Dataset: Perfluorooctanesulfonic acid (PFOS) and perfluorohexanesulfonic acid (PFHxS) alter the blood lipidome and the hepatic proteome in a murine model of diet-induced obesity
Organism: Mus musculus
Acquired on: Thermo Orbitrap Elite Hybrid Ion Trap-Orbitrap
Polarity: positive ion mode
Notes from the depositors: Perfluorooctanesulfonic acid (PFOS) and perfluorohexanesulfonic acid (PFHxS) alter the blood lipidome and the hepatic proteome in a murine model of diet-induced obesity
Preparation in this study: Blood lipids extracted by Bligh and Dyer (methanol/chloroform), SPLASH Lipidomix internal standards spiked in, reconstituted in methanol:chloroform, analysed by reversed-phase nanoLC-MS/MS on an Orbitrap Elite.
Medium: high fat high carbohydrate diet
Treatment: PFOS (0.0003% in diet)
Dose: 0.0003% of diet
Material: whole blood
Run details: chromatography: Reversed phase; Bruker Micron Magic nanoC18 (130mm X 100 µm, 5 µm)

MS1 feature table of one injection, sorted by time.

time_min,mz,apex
27.40,634.893,1.6e3
27.40,452.870,1.4e3
27.40,723.101,1.4e3
27.40,666.353,1.3e3
27.40,703.753,1.3e3
27.40,661.011,1.2e3
27.40,714.404,1.2e3
27.43,850.251,8.6e3
27.43,724.753,2.3e3
27.43,710.412,2.3e3
27.43,588.349,2.1e3
27.43,591.359,1.7e3
27.43,644.349,1.7e3
27.43,586.363,1.6e3
27.43,530.058,1.3e3
27.43,683.369,1.2e3
27.43,718.723,1.1e3
27.45,570.005,4.2e3
27.45,580.687,3.6e3
27.45,699.061,3.3e3
27.45,726.739,2.1e3
27.45,725.421,1.9e3
27.45,581.356,1.5e3
27.45,733.063,1.2e3
27.45,651.677,1.2e3
27.45,749.097,9.6e2
27.48,713.402,2.8e3
27.48,711.730,2.6e3
27.48,660.676,1.5e3
27.48,574.637,1.3e3
27.48,747.738,1.3e3
27.48,776.940,1.2e3
27.48,666.687,1.2e3
27.48,591.986,1.1e3
27.48,586.834,1.0e3
27.50,554.661,1.6e4
27.50,706.074,1.2e4
27.50,560.336,1.0e4
27.50,561.988,6.4e3
27.50,711.750,5.9e3
27.50,573.339,4.8e3
27.50,576.643,4.2e3
27.50,574.991,4.1e3
27.50,831.487,3.5e3
27.50,717.425,2.6e3
27.50,719.746,2.5e3
27.50,571.687,2.2e3
27.50,682.700,2.0e3
27.50,654.018,1.9e3
27.50,848.514,1.6e3
27.50,595.332,1.5e3
27.50,540.814,1.4e3
27.50,722.087,1.3e3
27.50,734.421,1.3e3
27.50,787.430,1.1e3
27.50,675.388,1.1e3
27.50,737.777,9.1e2
27.55,720.750,7.4e3
27.55,567.664,5.6e3
27.55,566.012,4.8e3
27.55,725.087,3.2e3
27.55,721.753,2.9e3
27.55,569.650,2.8e3
27.55,840.000,2.7e3
27.55,355.126,2.6e3
27.55,733.752,2.5e3
27.55,728.745,2.4e3
27.55,739.428,2.3e3
27.55,732.101,2.3e3
27.55,728.077,2.0e3
27.55,850.991,1.5e3
27.55,646.335,1.4e3
27.55,741.080,1.1e3
27.55,585.015,1.1e3
27.59,726.425,4.0e3
27.59,447.123,2.1e3
27.59,583.991,1.7e3
27.59,654.375,9.5e2
27.59,635.385,9.4e2
27.59,582.320,8.8e2
27.61,659.025,2.0e3
27.61,746.776,2.0e3
27.61,712.753,1.9e3
27.61,604.342,1.6e3
27.61,673.700,1.6e3
27.61,688.711,1.5e3
27.61,740.097,1.4e3
27.61,738.111,1.1e3
27.61,584.660,9.7e2
27.61,578.322,9.5e2
27.64,741.101,3.0e3
27.64,728.411,2.6e3
27.64,589.666,2.2e3
27.64,734.087,2.1e3
27.64,795.974,1.0e3
27.66,754.104,1.2e3
27.66,672.409,1.1e3
27.69,569.336,1.1e4
27.69,575.012,6.2e3
27.69,735.425,5.4e3
27.69,582.339,4.7e3
27.69,576.663,4.5e3
27.69,428.891,4.4e3
27.69,588.014,3.3e3
27.69,581.021,2.9e3
27.69,584.325,2.1e3
27.69,743.087,2.0e3
27.69,755.776,1.9e3
27.69,747.111,1.5e3
27.69,586.697,1.4e3
27.69,590.335,1.2e3
27.69,604.832,1.1e3
27.69,589.647,9.9e2
27.72,668.359,2.8e3
27.72,591.318,2.3e3
27.72,590.001,2.3e3
27.72,853.500,1.6e3
27.76,741.436,2.9e3
27.76,757.762,2.2e3
27.76,552.072,2.2e3
27.76,581.102,1.9e3
27.76,748.428,1.9e3
27.76,610.038,1.7e3
27.76,594.076,1.2e3
27.76,619.017,1.1e3
27.76,721.391,8.7e2
27.79,750.101,4.2e3
27.79,390.254,1.2e3
27.79,556.077,1.1e3
27.79,747.404,9.6e2
27.81,430.888,6.6e3
27.81,432.885,5.4e3
27.81,688.375,1.4e3
27.81,676.387,1.4e3
27.81,599.000,1.1e3
27.81,639.359,9.4e2
27.81,367.269,9.0e2
27.83,756.111,2.1e3
27.83,742.752,1.7e3
27.83,551.821,1.4e3
27.83,668.339,1.2e3
27.83,757.428,1.1e3
27.83,687.645,8.9e2
27.83,674.369,8.9e2
27.86,750.435,4.4e3
27.86,589.687,4.0e3
27.86,597.014,2.6e3
27.86,591.339,2.6e3
27.86,595.362,2.2e3
27.86,683.035,2.1e3
27.86,602.690,1.7e3
27.86,742.104,1.6e3
27.86,678.919,1.1e3
27.86,761.452,9.8e2
27.86,763.772,8.9e2
27.89,584.011,6.4e3
27.89,656.385,2.9e3
27.89,750.769,2.6e3
27.89,674.035,1.8e3
27.89,697.375,1.7e3
27.89,770.786,1.3e3
27.89,585.091,1.3e3
27.89,616.340,1.2e3
27.89,601.373,1.1e3
27.89,661.342,1.0e3
27.89,567.084,9.1e2
27.92,413.077,2.4e4
27.92,389.251,5.5e3
27.92,432.091,4.8e3
27.92,605.994,1.5e3
27.92,585.014,1.4e3
27.92,606.014,1.3e3
27.92,626.366,1.2e3
27.92,562.828,1.2e3
27.92,778.113,9.8e2
27.95,609.309,1.2e3
27.95,665.632,9.8e2
27.95,681.028,9.3e2
27.98,756.445,1.7e3
27.98,763.104,1.1e3
28.02,764.776,2.3e3
28.02,770.452,1.3e3
28.02,573.834,1.3e3
28.02,611.690,1.2e3
28.02,637.852,1.0e3
28.02,765.779,9.9e2
28.04,598.687,4.6e3
28.04,604.363,3.2e3
28.04,610.372,1.9e3
28.04,415.052,1.6e3
28.04,606.348,1.2e3
28.04,619.352,1.1e3
28.06,676.639,1.5e3
28.06,617.365,1.3e3
28.06,703.385,9.7e2
28.06,776.756,8.9e2
28.13,430.888,6.5e3
28.13,432.885,4.8e3
28.13,434.882,2.2e3
28.13,779.452,1.7e3
